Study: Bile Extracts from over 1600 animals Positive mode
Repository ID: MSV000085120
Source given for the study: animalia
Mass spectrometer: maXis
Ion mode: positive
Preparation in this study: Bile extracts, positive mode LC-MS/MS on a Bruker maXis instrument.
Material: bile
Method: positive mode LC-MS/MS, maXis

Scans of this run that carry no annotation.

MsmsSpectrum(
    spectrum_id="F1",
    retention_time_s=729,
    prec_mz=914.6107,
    masses=[188.092, 206.017, 206.105, 220.036, 226.952, 290.039, 307.294, 308.032, 308.058, 326.056, 611.538, 612.529, 613.553, 614.557],
    heights=[37, 17, 17, 29, 58, 68, 38, 20, 21, 100, 59, 24, 77, 41]
)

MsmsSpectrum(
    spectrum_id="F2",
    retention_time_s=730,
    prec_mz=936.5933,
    masses=[158.959, 206.017, 226.949, 228.083, 290.037, 308.046, 325.972, 326.061, 327.064, 637.563, 731.481, 733.513, 936.580],
    heights=[4, 12, 18, 6, 37, 20, 5, 100, 5, 5, 6, 5, 9]
)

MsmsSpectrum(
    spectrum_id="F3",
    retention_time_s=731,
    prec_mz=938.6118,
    masses=[164.008, 200.954, 206.019, 226.950, 228.081, 290.040, 308.054, 326.061, 327.062, 430.920, 637.560, 733.523, 936.600, 938.615],
    heights=[7, 6, 26, 25, 7, 38, 24, 100, 20, 6, 8, 8, 12, 15]
)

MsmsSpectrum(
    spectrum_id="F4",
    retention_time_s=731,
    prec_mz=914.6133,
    masses=[188.093, 200.956, 206.020, 220.039, 226.950, 228.085, 290.036, 307.284, 308.052, 326.063, 361.268, 611.540, 613.552, 614.558],
    heights=[34, 25, 28, 26, 80, 21, 48, 19, 33, 100, 26, 26, 78, 27]
)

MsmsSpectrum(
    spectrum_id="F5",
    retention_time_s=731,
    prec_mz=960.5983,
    masses=[158.963, 206.018, 226.953, 290.033, 308.033, 308.055, 326.058, 362.926, 544.272, 796.515, 798.519, 840.542, 958.533, 958.601],
    heights=[20, 28, 100, 40, 17, 15, 96, 16, 18, 20, 21, 15, 15, 17]
)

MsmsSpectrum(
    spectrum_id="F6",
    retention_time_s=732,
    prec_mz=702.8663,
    masses=[158.964, 226.952, 294.935, 362.927],
    heights=[23, 100, 5, 11]
)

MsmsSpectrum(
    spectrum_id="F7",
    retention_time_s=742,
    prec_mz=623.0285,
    masses=[125.991, 331.954, 351.955, 353.943, 393.971, 413.977, 415.973, 455.986, 475.995, 477.992, 539.921, 540.003, 558.015, 623.032],
    heights=[10, 17, 9, 9, 22, 13, 11, 17, 23, 33, 9, 77, 31, 100]
)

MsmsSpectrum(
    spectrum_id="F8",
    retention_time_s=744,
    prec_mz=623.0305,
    masses=[331.956, 351.955, 393.968, 413.977, 415.967, 455.984, 457.979, 475.990, 477.986, 478.966, 540.005, 541.012, 558.022, 623.031],
    heights=[13, 12, 24, 25, 20, 17, 13, 22, 38, 7, 93, 14, 29, 100]
)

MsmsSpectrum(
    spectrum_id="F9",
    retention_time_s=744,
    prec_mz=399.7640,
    masses=[115.958, 133.972, 151.981, 184.072, 185.081, 214.941, 237.996, 254.016, 256.002, 257.007, 264.260, 274.014, 297.023, 328.186],
    heights=[19, 15, 13, 100, 10, 17, 8, 10, 86, 8, 26, 45, 8, 8]
)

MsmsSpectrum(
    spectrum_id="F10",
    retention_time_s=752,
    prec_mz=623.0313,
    masses=[290.927, 291.940, 331.953, 351.959, 393.970, 413.975, 415.975, 455.988, 475.993, 477.988, 540.005, 541.016, 558.021, 623.032],
    heights=[8, 8, 15, 9, 31, 17, 22, 23, 29, 44, 100, 10, 42, 95]
)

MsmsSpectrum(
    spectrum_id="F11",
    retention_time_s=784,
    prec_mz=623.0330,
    masses=[287.943, 331.953, 351.959, 393.970, 413.974, 415.972, 455.986, 457.987, 475.995, 477.989, 540.005, 541.007, 558.019, 623.031],
    heights=[6, 13, 9, 24, 15, 14, 22, 7, 27, 43, 100, 9, 26, 81]
)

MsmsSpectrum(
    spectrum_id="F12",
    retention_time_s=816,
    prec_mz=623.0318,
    masses=[289.942, 331.954, 351.961, 393.968, 413.977, 415.971, 455.987, 457.982, 475.994, 477.989, 540.006, 541.007, 558.021, 623.033],
    heights=[9, 15, 8, 23, 14, 14, 23, 9, 24, 45, 100, 11, 34, 85]
)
